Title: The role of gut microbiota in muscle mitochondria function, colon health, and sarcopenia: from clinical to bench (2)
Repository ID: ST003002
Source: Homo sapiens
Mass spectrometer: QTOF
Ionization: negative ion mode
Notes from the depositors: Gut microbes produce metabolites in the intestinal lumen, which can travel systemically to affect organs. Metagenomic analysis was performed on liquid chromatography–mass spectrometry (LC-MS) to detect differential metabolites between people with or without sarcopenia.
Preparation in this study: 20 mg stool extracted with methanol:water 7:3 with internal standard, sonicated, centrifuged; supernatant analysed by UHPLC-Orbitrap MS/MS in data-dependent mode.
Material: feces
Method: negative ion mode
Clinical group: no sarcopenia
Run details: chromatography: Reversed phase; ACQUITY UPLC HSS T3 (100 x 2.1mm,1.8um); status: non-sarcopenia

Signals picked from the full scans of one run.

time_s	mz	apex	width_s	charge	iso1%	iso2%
60	179.014	1.4e3	6	-	-	-
60	80.039	1.1e3	3	-	-	-
60	249.099	5.4e2	2	-	-	-
60	133.051	5.3e2	7	-	-	-
60	159.030	3.5e2	5	-	-	-
60	189.039	3.4e2	4	-	-	-
60	319.088	3.1e2	3	-	-	-
60	221.025	1.8e3	4	-	-	-
60	59.015	1.2e3	5	-	-	-
60	224.028	5.7e2	3	-	-	-
60	181.071	3.6e2	4	-	-	-
60	241.129	3.2e2	3	-	-	-
61	110.073	1.8e3	2	-	-	-
61	141.017	9.8e2	6	-	-	-
61	156.076	5.1e2	2	-	-	-
61	232.975	3.7e2	5	-	-	-
61	129.936	3.5e2	3	-	-	-
61	144.103	1.6e3	2	-	-	-
61	174.077	1.0e3	5	-	-	-
61	291.989	9.8e2	6	-	-	-
61	226.979	4.6e2	6	-	-	-
61	113.989	3.8e2	6	-	-	-
61	151.060	3.8e2	3	-	-	-
61	112.052	3.8e2	3	-	-	-
61	274.140	2.7e2	2	-	-	-
62	130.943	7.8e2	6	-	-	-
62	279.233	2.9e2	4	-	-	-
62	207.967	3.2e2	5	-	-	-
65	203.104	8.7e2	3	-	-	-
65	1036.993	3.0e2	15	-	-	-
65	143.865	1.3e3	2	-	-	-
65	110.984	2.9e2	4	-	-	-
66	169.062	1.9e3	4	-	-	-
66	393.893	3.3e2	9	-	-	-
66	244.130	9.0e2	4	-	-	-
66	230.113	4.7e2	2	-	-	-
66	317.146	4.0e2	5	-	-	-
67	199.072	4.4e2	6	-	-	-
67	270.110	4.0e2	2	-	-	-
67	111.020	1.9e3	3	-	-	-
